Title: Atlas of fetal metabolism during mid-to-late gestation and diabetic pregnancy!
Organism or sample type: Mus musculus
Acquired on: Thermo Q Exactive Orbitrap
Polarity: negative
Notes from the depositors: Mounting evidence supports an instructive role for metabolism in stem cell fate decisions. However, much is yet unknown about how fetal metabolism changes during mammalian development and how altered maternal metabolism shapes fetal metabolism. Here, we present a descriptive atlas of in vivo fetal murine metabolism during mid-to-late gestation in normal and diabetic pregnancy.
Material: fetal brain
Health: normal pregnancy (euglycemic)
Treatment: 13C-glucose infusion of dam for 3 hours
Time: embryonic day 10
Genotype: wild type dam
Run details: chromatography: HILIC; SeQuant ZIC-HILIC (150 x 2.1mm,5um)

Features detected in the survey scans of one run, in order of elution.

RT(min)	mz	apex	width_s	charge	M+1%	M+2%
13.63	145.948	1.0e4	75	-	-	-
13.63	278.889	9.3e3	198	-	-	-
13.69	136.960	4.8e4	272	-	-	-
13.69	220.935	2.7e4	137	-	-	-
13.69	298.912	2.0e4	123	-	-	-
13.75	94.991	1.8e5	38	-	-	-
13.75	180.988	1.2e4	44	-	-	-
13.75	260.928	9.2e3	44	-	-	-
13.81	330.038	8.9e3	242	-	-	-
13.92	260.872	1.7e5	28	-	-	-
13.92	118.941	1.0e5	28	-	-	-
13.92	282.854	5.4e4	28	-	-	-
13.92	358.849	3.6e4	28	-	-	-
13.92	300.852	3.1e4	25	-	-	-
13.92	380.831	2.2e4	28	-	-	-
13.92	471.959	1.9e4	25	-	-	-
13.92	280.859	1.8e4	28	-	-	-
13.92	240.895	1.7e4	25	-	-	-
13.92	138.931	1.7e4	28	-	-	-
13.92	322.847	1.7e4	28	-	-	-
13.92	278.870	1.4e4	28	-	-	-
13.92	276.846	1.3e4	21	-	-	-
13.92	402.812	1.1e4	24	-	-	-
13.92	340.845	1.0e4	14	-	-	-
13.92	294.848	9.5e3	14	-	-	-
13.92	493.941	8.9e3	18	-	-	-
13.98	297.152	1.4e4	313	-	-	-
13.98	378.842	1.2e4	21	-	-	-
13.98	208.933	9.0e3	112	-	-	-
13.98	388.818	8.9e3	14	-	-	-
14.04	192.918	3.3e4	259	-	-	-
14.04	146.919	1.1e4	21	-	-	-
14.04	220.898	9.6e3	164	-	-	-
14.04	99.007	9.2e3	42	-	-	-
14.10	182.895	3.2e4	56	-	-	-
14.10	152.925	2.7e4	262	-	-	-
14.10	196.927	1.8e4	249	-	-	-
14.16	258.890	1.9e4	276	-	-	-
14.16	240.869	1.2e4	200	-	-	-
14.16	347.986	1.1e4	259	-	-	-
14.21	185.026	1.6e4	223	-	-	-
14.21	182.941	1.3e4	72	-	-	-
14.21	149.059	9.8e3	160	-	-	-
14.27	358.836	2.7e4	53	-	-	-
14.27	186.903	1.3e4	21	-	-	-
14.27	360.825	1.1e4	28	-	-	-
14.27	416.832	1.1e4	212	-	-	-
14.27	438.801	9.1e3	18	-	-	-
14.27	183.003	8.9e3	21	-	-	-
14.27	134.924	8.8e3	118	-	-	-
14.33	158.924	1.5e5	28	-	-	-
14.33	340.838	1.2e5	25	-	-	-
14.33	362.820	4.0e4	25	-	-	-
14.33	178.914	3.3e4	31	-	-	-
14.33	438.815	2.7e4	28	-	-	-
14.33	325.183	2.4e4	461	-	-	-
14.33	380.818	2.1e4	28	-	-	-
14.33	184.936	2.0e4	266	-	-	-
14.33	460.797	1.6e4	25	-	-	-
14.33	320.861	1.5e4	21	-	-	-
14.33	218.897	1.3e4	21	-	-	-
14.33	384.802	1.2e4	25	-	-	-
14.33	551.926	1.2e4	25	-	-	-
14.33	402.800	1.0e4	18	-	-	-
14.33	229.888	1.0e4	25	-	-	-
14.39	340.826	9.5e3	14	-	-	-
14.45	94.991	2.4e5	42	-	-	-
14.45	216.933	1.1e4	256	-	-	-
14.51	216.914	1.5e4	280	-	-	-
14.51	156.938	1.1e4	249	-	-	-
14.51	123.945	1.0e4	90	-	-	-
14.57	307.994	2.1e4	263	-	-	-
14.57	174.916	1.5e4	266	-	-	-
14.57	242.977	1.2e4	14	-	-	-
14.57	85.003	1.1e4	283	-	-	-
14.57	236.920	1.0e4	191	-	-	-
14.62	235.952	2.0e4	105	-	-	-
14.68	240.888	1.3e4	273	-	-	-
14.68	242.175	9.2e3	64	-	-	-
14.74	215.046	1.6e4	286	-	-	-
14.80	184.989	1.5e4	57	-	-	-
14.80	185.941	9.0e3	133	-	-	-
14.86	398.822	7.6e4	28	-	-	-
14.86	209.892	3.1e4	28	-	-	-
14.86	420.804	1.5e4	21	-	-	-
14.86	76.990	1.2e4	306	-	-	-
14.86	438.802	1.0e4	21	-	-	-
14.86	420.791	9.8e3	18	-	-	-
14.86	221.181	9.5e3	306	-	-	-
14.91	198.907	1.3e4	32	-	-	-
15.09	198.923	9.9e3	164	-	-	-
15.09	182.940	9.3e3	50	-	-	-
15.09	266.009	9.0e3	159	-	-	-
15.15	242.913	1.5e4	273	-	-	-
15.21	167.052	9.8e3	286	-	-	-
15.21	99.006	9.2e3	35	-	-	-
15.27	106.942	9.2e3	218	-	-	-
15.33	184.951	1.8e4	195	-	-	-
15.33	172.975	1.8e4	256	-	-	-
15.39	175.931	1.2e4	25	-	-	-
15.45	262.906	1.4e4	137	-	-	-
15.50	165.942	1.1e4	276	-	-	-
15.50	478.788	1.0e4	18	-	-	-
15.56	296.899	1.0e4	208	-	-	-
15.56	166.060	9.7e3	56	-	-	-
15.63	329.923	1.6e4	180	-	-	-
15.63	214.932	1.6e4	225	-	-	-
15.63	240.021	9.5e3	229	-	-	-
15.68	221.081	9.9e3	293	-	-	-
15.68	152.969	9.2e3	239	-	-	-
15.74	330.912	1.7e4	226	-	-	-
15.80	182.937	3.4e4	28	-	-	-
15.80	234.925	2.0e4	256	-	-	-
15.86	83.993	1.1e4	302	-	-	-
15.92	250.035	7.9e4	286	-	-	-
15.92	406.900	3.7e4	208	-	-	-
15.92	290.016	1.7e4	256	-	-	-
15.92	184.989	1.3e4	41	-	-	-
15.92	172.916	1.2e4	253	-	-	-
15.92	142.086	1.1e4	309	-	-	-
15.92	284.047	1.0e4	256	-	-	-
15.92	414.843	9.9e3	127	-	-	-
15.97	182.991	4.6e4	105	-	-	-
15.97	268.070	3.2e4	259	-	-	-
15.97	356.866	1.4e4	233	-	-	-
15.97	430.871	1.2e4	225	-	-	-
16.03	144.109	9.1e3	256	-	-	-
16.08	132.983	2.2e4	246	-	-	-
16.14	194.939	1.3e4	266	-	-	-
16.20	251.946	1.7e4	211	-	-	-
16.20	292.915	1.2e4	149	-	-	-
16.26	182.935	5.3e4	92	-	-	-
16.26	134.959	3.6e4	447	-	-	-
16.26	148.960	2.4e4	253	-	-	-
16.26	156.947	2.4e4	246	-	-	-
16.26	408.889	1.1e4	222	-	-	-
16.32	354.040	1.0e4	134	-	-	-
16.32	214.938	9.1e3	226	-	-	-
16.37	288.069	1.5e4	201	-	-	-
16.43	250.946	1.7e5	194	-	-	-
16.43	188.953	1.4e4	246	-	-	-
16.43	392.861	1.2e4	159	-	-	-
16.49	74.992	6.3e4	402	-	-	-
16.49	212.949	1.6e4	187	-	-	-
16.49	372.874	1.3e4	187	-	-	-
16.49	272.915	9.7e3	139	-	-	-
16.54	447.994	1.1e4	184	-	-	-
16.54	75.993	1.1e4	286	-	-	-
16.60	172.969	1.7e5	204	-	-	-
16.60	182.997	2.4e4	27	-	-	-
16.60	252.942	1.9e4	183	-	-	-
16.60	141.965	1.6e4	276	-	-	-
16.60	276.925	1.4e4	138	-	-	-
16.60	305.993	1.3e4	259	-	-	-
16.60	377.140	9.5e3	232	-	-	-
16.60	190.917	9.3e3	205	-	-	-
16.60	182.926	9.0e3	20	-	-	-
16.65	182.897	4.3e4	37	-	-	-
16.65	118.007	1.6e4	176	-	-	-
16.65	232.936	9.4e3	95	-	-	-
16.71	156.941	1.3e5	280	-	-	-
16.71	154.958	4.6e4	190	-	-	-
16.71	152.982	2.7e4	177	-	-	-
16.71	232.948	1.5e4	120	-	-	-
16.71	198.948	1.2e4	180	-	-	-
16.71	256.889	1.1e4	191	-	-	-
16.77	328.923	9.0e4	198	-	-	-
16.77	154.970	2.7e4	141	-	-	-
16.77	312.909	1.2e4	124	-	-	-
16.83	270.892	9.9e3	141	-	-	-
16.88	206.045	8.6e4	280	-	-	-
16.88	314.884	4.4e4	180	-	-	-
16.88	183.030	3.0e4	17	-	-	-
16.88	332.894	2.0e4	188	-	-	-
16.88	142.961	1.8e4	270	-	-	-
16.88	254.930	1.6e4	162	-	-	-
16.88	238.947	1.5e4	228	-	-	-
16.88	288.894	1.5e4	190	-	-	-
16.88	184.893	1.4e4	176	-	-	-
16.88	255.917	1.1e4	222	-	-	-
16.88	173.968	1.0e4	152	-	-	-
16.94	90.970	1.4e5	454	-	-	-
16.94	254.918	1.1e5	201	-	-	-
16.94	354.877	3.3e4	183	-	-	-
16.94	296.881	1.6e4	168	-	-	-
16.94	274.917	1.3e4	239	-	-	-
17.00	234.931	1.4e4	222	-	-	-
17.00	123.945	1.1e4	176	-	-	-
17.05	334.041	9.6e3	166	-	-	-
17.11	158.974	2.3e4	280	-	-	-
17.11	156.907	2.1e4	41	-	-	-
17.11	184.951	1.8e4	78	-	-	-
17.11	196.940	1.3e4	253	-	-	-
17.11	315.884	9.9e3	159	-	-	-
17.16	140.964	1.2e5	280	-	-	-
17.16	336.866	1.9e4	176	-	-	-
17.16	192.974	1.9e4	155	-	-	-
17.16	280.872	1.1e4	270	-	-	-
17.16	299.862	1.0e4	24	-	-	-
17.16	156.011	8.9e3	144	-	-	-
17.22	280.904	1.9e4	243	-	-	-
17.22	194.963	1.6e4	123	-	-	-
17.28	276.900	1.8e4	176	-	-	-
17.28	221.117	9.0e3	123	-	-	-
17.34	300.903	1.6e4	144	-	-	-
17.40	194.951	1.1e5	186	-	-	-
17.40	183.030	2.4e4	27	-	-	-
17.40	114.950	2.1e4	273	-	-	-
17.40	208.952	1.1e4	109	-	-	-
17.45	294.910	3.4e4	144	-	-	-
17.51	222.914	8.9e4	232	-	-	-
17.51	116.958	4.6e4	504	-	-	-
17.51	290.028	4.2e4	263	-	-	-
17.51	376.858	2.3e4	68	-	-	-
17.51	248.926	1.8e4	64	-	-	-
17.51	227.914	1.0e4	61	-	-	-
17.51	320.889	1.0e4	120	-	-	-
17.51	120.995	9.0e3	89	-	-	-
17.57	316.892	2.1e4	38	-	-	-
17.57	189.957	2.1e4	256	-	-	-
17.57	206.936	1.8e4	133	-	-	-
17.57	247.911	1.4e4	34	-	-	-
17.57	229.950	1.2e4	31	-	-	-
17.57	72.968	1.2e4	299	-	-	-
17.57	97.039	1.0e4	201	-	-	-
17.62	180.956	1.1e5	232	-	-	-
17.62	234.943	4.5e4	72	-	-	-
17.62	306.896	2.4e4	51	-	-	-
17.62	258.947	1.8e4	71	-	-	-
17.62	342.871	1.7e4	44	-	-	-
17.62	260.922	1.6e4	68	-	-	-
17.62	316.043	1.3e4	259	-	-	-
17.62	346.875	1.1e4	127	-	-	-
17.68	246.929	1.1e5	54	1	16	-
17.68	224.914	7.8e4	55	-	-	-
17.68	244.904	5.8e4	34	-	-	-
17.68	300.915	3.4e4	41	-	-	-
17.68	288.885	2.1e4	34	-	-	-
17.68	426.853	1.7e4	27	-	-	-
17.68	282.905	1.6e4	263	-	-	-
17.68	298.939	1.4e4	38	-	-	-
17.68	382.863	1.3e4	20	-	-	-
17.68	224.946	1.2e4	222	-	-	-
17.68	368.867	1.2e4	17	-	-	-
17.68	234.956	1.1e4	61	-	-	-
17.73	312.010	6.4e4	58	-	-	-
17.73	264.907	5.8e4	34	-	-	-
17.73	328.877	5.8e4	31	-	-	-
17.73	312.900	5.8e4	34	-	-	-
17.73	310.876	5.2e4	34	-	-	-
17.73	377.981	4.5e4	34	-	-	-
17.73	262.907	4.0e4	45	-	-	-
17.73	378.871	2.9e4	20	-	-	-
17.73	448.834	2.2e4	17	-	-	-
17.73	286.921	1.6e4	27	-	-	-
17.73	99.007	8.9e3	20	-	-	-
17.79	370.871	5.1e4	21	-	-	-
17.79	394.848	5.1e4	17	-	-	-
17.79	418.864	4.7e4	17	-	-	-
17.79	250.919	4.3e4	21	-	-	-
17.79	352.892	4.3e4	27	-	-	-
17.79	330.879	3.9e4	20	-	-	-
17.79	434.840	3.4e4	20	-	-	-
17.79	283.905	2.9e4	14	-	-	-
17.79	239.928	2.6e4	17	-	-	-
17.79	304.900	2.4e4	14	-	-	-
17.79	313.901	2.4e4	14	-	-	-
17.79	522.803	2.2e4	14	-	-	-
17.79	417.973	2.1e4	20	-	-	-
17.79	258.908	1.9e4	10	-	-	-
17.79	483.944	1.7e4	31	-	-	-
17.79	295.921	1.4e4	31	-	-	-
17.79	240.949	1.0e4	17	-	-	-
17.85	303.901	8.3e4	17	-	-	-
17.85	336.887	8.3e4	17	-	-	-
17.85	356.883	8.0e4	14	-	-	-
17.85	409.865	7.0e4	14	-	-	-
17.85	344.875	6.9e4	14	-	-	-
17.85	438.863	6.5e4	17	-	-	-
17.85	366.883	5.6e4	21	-	-	-
17.85	462.847	5.4e4	17	-	-	-
17.85	389.868	5.2e4	14	-	-	-
17.85	364.871	5.2e4	40	-	-	-
17.85	397.857	4.5e4	14	-	-	-
17.85	436.842	4.2e4	21	-	-	-
17.85	450.839	4.0e4	17	-	-	-
17.85	311.890	3.7e4	17	-	-	-
17.85	523.817	3.4e4	14	-	-	-
17.85	417.853	3.4e4	17	-	-	-
17.85	355.871	3.0e4	14	-	-	-
17.85	472.847	2.8e4	14	-	-	-
17.85	456.832	2.6e4	14	-	-	-
17.85	323.881	2.5e4	17	-	-	-
17.85	432.856	2.4e4	17	-	-	-
17.85	160.948	2.0e4	300	-	-	-
17.85	210.079	2.0e4	14	-	-	-
17.85	524.828	1.7e4	14	-	-	-
17.85	611.953	1.5e4	17	-	-	-
17.90	495.833	6.2e4	14	-	-	-
17.90	505.831	5.7e4	10	-	-	-
17.90	538.817	5.4e4	14	-	-	-
17.90	419.864	4.9e4	30	-	-	-
17.90	333.897	4.7e4	14	-	-	-
17.90	515.828	4.4e4	17	-	-	-
17.90	485.836	3.7e4	14	-	-	-
17.90	408.853	3.7e4	14	-	-	-
17.90	568.810	3.2e4	14	-	-	-
17.96	182.956	5.7e4	31	-	-	-
17.96	919.690	2.5e4	14	-	-	-
17.96	109.039	1.6e4	51	-	-	-
18.08	100.995	2.1e5	17	-	-	-
18.08	838.053	9.6e4	33	-	-	-
18.08	950.684	7.2e4	14	-	-	-
18.08	613.294	6.7e4	17	-	-	-
18.13	100.989	1.1e5	46	-	-	-
18.13	122.955	1.1e5	36	-	-	-
18.13	188.918	9.3e4	36	-	-	-
18.19	123.001	2.5e5	33	-	-	-
18.19	100.980	2.4e5	16	-	-	-
18.19	101.010	2.4e5	23	-	-	-
18.19	771.739	1.9e5	36	-	-	-
18.19	789.399	1.5e5	33	-	-	-
18.19	122.975	1.5e5	33	-	-	-
18.19	802.736	1.4e5	33	-	-	-
18.19	100.998	1.1e5	40	-	-	-
18.19	188.973	1.1e5	30	-	-	-
18.19	767.410	1.0e5	36	-	-	-
18.19	228.978	9.5e4	33	-	-	-
18.19	100.977	9.2e4	40	-	-	-
18.19	306.920	8.6e4	33	-	-	-
18.19	983.666	8.3e4	36	-	-	-
18.19	944.017	7.4e4	26	-	-	-
18.19	158.942	7.1e4	36	-	-	-
18.19	164.954	7.1e4	40	-	-	-
18.19	184.975	7.0e4	19	-	-	-
18.19	780.756	7.0e4	23	-	-	-
18.19	166.940	5.5e4	26	-	-	-
18.19	739.255	3.5e4	23	-	-	-
18.24	190.953	2.5e5	33	-	-	-
18.24	654.784	2.1e5	36	-	-	-
18.24	228.896	2.0e5	26	-	-	-
18.24	166.948	1.8e5	19	-	-	-
18.24	168.971	1.4e5	30	-	-	-
18.24	166.933	1.3e5	36	-	-	-
18.24	754.078	1.2e5	36	-	-	-
18.24	206.938	1.2e5	13	-	-	-
18.24	184.995	1.1e5	26	-	-	-
18.24	84.989	1.0e5	43	-	-	-
18.24	732.089	1.0e5	36	-	-	-
18.24	206.982	9.6e4	26	-	-	-
18.24	286.924	9.5e4	26	-	-	-
18.24	122.948	9.3e4	16	-	-	-
18.24	400.957	9.1e4	19	-	-	-
18.24	248.995	8.9e4	33	-	-	-
18.24	228.882	8.8e4	30	-	-	-
18.24	149.977	8.2e4	36	-	-	-
18.24	860.042	8.2e4	33	-	-	-
18.24	122.985	7.5e4	23	-	-	-
18.24	99.041	7.1e4	36	-	-	-
18.24	99.976	5.6e4	19	-	-	-
18.24	227.946	5.0e4	30	-	-	-
18.24	294.935	4.8e4	19	-	-	-
18.24	227.014	4.3e4	16	-	-	-
18.29	228.839	2.7e5	16	-	-	-
18.29	738.752	2.6e5	36	-	-	-
18.29	228.971	2.6e5	36	-	-	-
18.29	256.925	2.5e5	26	-	-	-
18.29	200.956	2.4e5	46	-	-	-
18.29	526.824	2.3e5	23	-	-	-
18.29	124.000	2.3e5	40	-	-	-
18.29	164.976	2.2e5	33	-	-	-
18.29	122.969	2.2e5	36	-	-	-
18.29	310.933	1.8e5	23	-	-	-
18.29	162.951	1.7e5	30	-	-	-
18.29	400.838	1.7e5	26	-	-	-
18.29	188.926	1.6e5	30	-	-	-
18.29	489.851	1.6e5	23	-	-	-
18.29	122.959	1.6e5	36	-	-	-
18.29	295.038	1.5e5	23	-	-	-
18.29	228.915	1.5e5	23	-	-	-
18.29	462.866	1.4e5	26	-	-	-
18.29	140.932	1.4e5	30	-	-	-
18.29	400.887	1.4e5	16	-	-	-
18.29	162.904	1.3e5	19	-	-	-
18.29	294.848	1.3e5	30	-	-	-
18.29	162.937	1.3e5	19	-	-	-
18.29	758.749	1.3e5	23	-	-	-
18.29	163.992	1.2e5	33	-	-	-
18.29	877.703	1.2e5	36	-	-	-
18.29	294.769	1.2e5	23	-	-	-
18.29	372.891	1.2e5	33	-	-	-
18.29	683.436	1.1e5	33	-	-	-
18.29	335.059	1.1e5	16	-	-	-
18.29	362.889	1.1e5	26	-	-	-
18.29	334.830	1.1e5	16	-	-	-
18.29	163.014	1.1e5	30	-	-	-
18.29	141.021	1.0e5	33	-	-	-
18.29	294.961	1.0e5	29	-	-	-
18.29	122.973	9.8e4	26	-	-	-
18.29	228.949	9.6e4	19	-	-	-
